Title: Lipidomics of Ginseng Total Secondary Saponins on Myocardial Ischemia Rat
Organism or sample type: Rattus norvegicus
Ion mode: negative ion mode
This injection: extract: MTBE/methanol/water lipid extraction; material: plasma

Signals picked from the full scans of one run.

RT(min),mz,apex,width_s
13.82,828.570,5.0e3,42
13.82,912.719,4.9e3,5
13.82,813.686,4.7e3,7
13.82,957.670,4.7e3,7
13.82,984.744,4.6e3,4
13.82,948.658,3.7e3,9
13.82,958.689,3.7e3,7
13.82,874.662,3.1e3,9
13.82,921.637,2.6e3,10
13.82,832.665,2.5e3,12
13.82,942.643,1.9e3,8
13.84,1009.684,6.3e3,7
13.84,780.635,5.6e3,7
13.84,738.662,5.5e3,5
13.84,436.859,2.8e3,5
13.84,999.654,2.7e3,5
13.84,845.567,1.4e3,14
13.86,873.683,7.2e3,13
13.86,1010.762,3.0e3,4
13.86,925.665,2.3e3,11
13.86,832.598,2.2e3,28
13.86,713.497,1.1e3,10
13.88,748.608,6.5e3,5
13.88,719.632,3.7e3,4
13.88,966.663,2.1e3,20
13.88,873.612,1.1e3,7
13.88,875.666,1.0e3,5
13.88,873.849,1.0e3,7
13.90,696.608,2.9e3,4
13.90,832.612,2.1e3,14
13.90,856.663,1.5e3,15
13.90,716.550,8.0e2,11
13.91,966.720,2.2e3,5
13.91,628.413,1.7e3,20
13.91,713.520,9.0e2,14
13.93,916.703,4.5e3,8
13.93,742.500,3.7e3,31
13.93,890.683,3.2e3,5
13.93,871.583,1.7e3,15
13.93,413.279,1.2e3,39
